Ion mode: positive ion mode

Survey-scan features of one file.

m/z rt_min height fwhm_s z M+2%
522.321 12.52 7.8e2 7 1 -
337.261 13.23 1.1e2 22 1 -
509.260 13.50 8.2e1 9 - -
473.240 13.51 8.9e1 8 - -
447.228 13.52 1.7e2 5 - -
491.248 13.52 1.1e2 11 - -
465.235 13.53 2.2e2 10 - -
483.246 13.53 8.7e1 12 - -
539.154 13.54 1.2e2 10 1 43
311.244 13.55 6.1e2 12 1 6
505.222 13.55 2.0e2 12 1 -
539.160 13.57 1.2e2 7 - -
485.082 14.08 8.9e1 5 - -
335.138 14.15 1.1e2 5 - -
733.398 14.22 8.6e1 8 1 -
263.232 14.28 9.8e1 4 - -
466.241 14.40 2.5e2 8 - -
540.160 14.40 9.3e1 6 - -
271.086 14.42 8.3e1 9 - -
311.246 14.43 3.3e2 18 - -
541.153 14.45 1.2e2 17 1 -
966.463 14.45 1.1e2 9 - -
270.087 14.46 1.9e2 17 2 -
1021.369 14.46 8.9e1 12 - -
465.232 14.47 1.1e3 19 - -
987.439 14.47 1.1e2 13 - -
505.222 14.48 4.7e2 21 1 -
965.459 14.48 2.3e2 12 - -
447.223 14.49 1.1e3 20 1 7
448.233 14.49 3.0e2 4 1 -
539.154 14.49 2.8e2 8 - -
466.238 14.50 3.1e2 16 1 -
312.249 14.51 7.7e1 13 - -
539.158 14.52 2.7e2 14 1 -
256.257 14.62 9.4e1 4 - -
270.089 14.64 1.1e2 8 - -
637.264 14.66 1.1e2 3 - -
313.260 14.68 1.3e2 7 - -
313.260 14.78 2.1e2 3 - -
313.262 14.83 2.2e2 15 - -
282.271 14.87 7.9e1 5 - -
507.241 14.87 1.5e2 11 - -
541.170 14.90 8.6e1 26 1 -
507.236 14.94 1.6e2 19 1 10
143.965 14.95 1.0e2 17 - -
243.880 14.97 8.2e1 20 - -
337.156 14.99 9.3e1 4 - -
141.984 15.03 9.3e1 7 - -
141.980 15.08 1.4e2 4 - -
139.991 15.09 2.1e2 52 - -
243.882 15.09 7.9e1 4 - -
140.997 15.09 9.3e1 40 - -
143.963 15.11 1.2e2 45 - -
112.019 15.12 4.4e2 51 - -
313.257 15.12 8.6e1 9 - -
111.525 15.14 1.7e2 47 - -
507.239 15.14 1.1e2 11 - -
243.878 15.15 8.1e1 15 - -
100.513 15.19 2.2e2 46 - -
111.020 15.20 8.1e2 59 - -
113.019 15.22 9.4e1 44 - -
184.984 15.24 1.4e2 48 - -
112.521 15.24 1.0e2 47 - -
559.093 15.31 4.6e2 4 1 37
371.087 15.31 1.6e2 3 1 29
593.235 15.31 1.7e2 4 1 -
141.974 15.47 1.1e2 4 - -
184.984 15.63 9.8e1 5 - -
550.501 15.63 7.8e1 19 - -
937.511 15.66 1.7e2 11 1 -
564.512 15.72 8.9e1 40 - -
566.531 15.72 7.9e1 5 - -
184.983 15.74 7.7e1 6 - -
578.521 15.76 8.7e1 6 - -
566.532 15.80 8.7e1 4 1 -
395.202 15.80 7.9e1 4 - -
590.526 15.80 7.8e1 26 - -
566.523 15.84 8.9e1 12 - -
592.545 15.86 7.8e1 3 - -
552.512 15.88 8.9e1 18 1 -
578.528 15.91 9.1e1 20 - -
592.539 15.92 8.9e1 39 1 -
608.568 15.94 7.9e1 7 - -
284.286 15.97 1.9e2 3 - -
580.538 15.98 9.4e1 11 1 -
552.508 15.99 8.6e1 6 - -
568.545 15.99 7.7e1 11 - -
310.296 16.03 6.1e2 5 1 -
604.536 16.06 7.9e1 17 - -
580.544 16.12 9.0e1 11 - -
620.569 16.12 8.1e1 17 - -
566.524 16.13 9.1e1 29 - -
594.557 16.15 7.8e1 11 1 -
606.552 16.20 9.6e1 59 - -
552.512 16.22 7.9e1 25 - -
633.104 16.25 5.4e2 3 1 45
628.149 16.25 1.2e2 4 1 -
604.533 16.28 7.8e1 4 - -
580.538 16.29 9.7e1 7 - -
578.519 16.29 7.9e1 8 - -
615.098 16.40 1.1e2 6 1 41
594.550 16.40 8.9e1 19 - -
610.142 16.41 6.2e2 10 1 49
625.158 16.41 1.0e2 6 1 -
624.155 16.42 1.5e2 10 - -
638.169 16.42 8.9e1 11 1 56
615.103 16.44 1.2e2 7 - -
101.076 16.46 1.6e2 82 - -
580.537 16.61 7.9e1 27 1 -
803.480 16.65 2.6e2 3 1 -
413.240 16.66 1.1e3 4 - -
391.263 16.66 4.6e2 3 1 -
149.026 16.66 1.2e2 4 - -
393.277 16.68 3.0e2 4 - -
394.285 16.68 8.0e1 4 - -
620.570 16.78 7.9e1 12 - -
536.127 16.79 1.6e3 6 1 41
541.084 16.79 7.5e2 6 1 43
550.144 16.79 1.3e2 5 - -
540.126 16.79 1.3e2 3 - -
634.574 16.79 7.9e1 15 - -
519.107 16.80 8.3e1 6 - -
594.553 16.90 8.1e1 11 - -
566.527 16.92 7.9e1 6 - -
592.536 16.95 8.1e1 12 1 -
413.243 16.95 1.1e2 9 - -
608.567 16.96 9.2e1 44 - -
620.569 16.96 8.0e1 3 - -
708.116 16.97 8.0e1 3 1 -
339.325 17.00 9.6e2 3 - -
250.169 17.00 2.1e2 3 1 -
321.299 17.00 1.1e2 5 - -
676.626 17.01 7.7e1 15 1 -
592.535 17.06 1.0e2 10 - -
596.560 17.06 7.7e1 7 - -
419.294 17.09 1.8e2 13 1 -
578.523 17.09 9.9e1 72 - -
610.580 17.09 7.8e1 11 - -
764.475 17.11 3.1e2 6 1 -
763.458 17.11 2.0e2 6 - -
708.459 17.11 1.2e2 7 1 -
606.558 17.11 9.4e1 8 - -
694.440 17.11 9.1e1 6 - -
590.518 17.11 8.0e1 13 - -
685.385 17.12 4.2e2 6 - -
750.465 17.12 4.1e2 6 1 18
608.562 17.12 1.0e2 4 - -
226.950 17.12 9.1e1 8 - -
620.566 17.13 1.1e2 24 - -
226.947 17.14 9.6e1 6 - -
632.562 17.14 7.9e1 24 - -
442.282 17.17 8.2e1 8 - -
441.272 17.18 3.0e2 14 - -
618.557 17.18 7.8e1 5 - -
608.571 17.20 1.0e2 8 - -
580.538 17.20 9.7e1 45 - -
421.302 17.20 9.5e1 3 - -
646.577 17.20 8.4e1 16 - -
648.599 17.20 8.0e1 4 - -
265.956 17.20 7.7e1 13 - -
650.604 17.22 8.1e1 4 - -
596.560 17.23 7.9e1 4 - -
590.526 17.23 8.7e1 4 - -
648.587 17.23 8.7e1 6 - -
608.562 17.25 1.0e2 5 - -
664.615 17.25 9.3e1 13 - -
604.535 17.26 9.7e1 36 1 -
596.568 17.26 8.3e1 6 - -
636.592 17.27 1.1e2 19 - -
564.511 17.28 8.5e1 30 - -
594.549 17.28 1.0e2 27 - -
226.946 17.28 1.0e2 3 - -
622.587 17.29 9.8e1 11 - -
621.391 17.33 4.1e2 15 1 -
552.508 17.33 8.3e1 6 - -
648.591 17.34 8.7e1 22 - -
566.522 17.35 8.6e1 5 1 -
606.551 17.37 1.1e2 35 - -
646.575 17.37 8.1e1 6 - -
622.576 17.38 8.8e1 4 1 -
634.580 17.39 1.1e2 25 - -
632.564 17.39 8.7e1 34 - -
622.391 17.41 1.3e2 5 - -
618.545 17.41 8.1e1 15 - -
650.602 17.42 8.2e1 10 - -
664.621 17.42 8.1e1 12 - -
797.456 17.44 3.2e2 3 1 -
550.495 17.44 7.8e1 11 - -
821.473 17.45 2.2e2 16 1 -
576.507 17.46 8.2e1 11 1 -
650.609 17.47 8.3e1 4 - -
662.607 17.47 8.2e1 14 - -
636.592 17.49 9.2e1 20 - -
622.401 17.49 8.0e1 8 - -
610.579 17.50 8.5e1 16 - -
608.564 17.50 9.6e1 26 - -
621.390 17.51 1.7e2 4 - -
552.508 17.51 8.7e1 17 - -
596.565 17.51 8.2e1 16 - -
646.579 17.51 7.7e1 19 - -
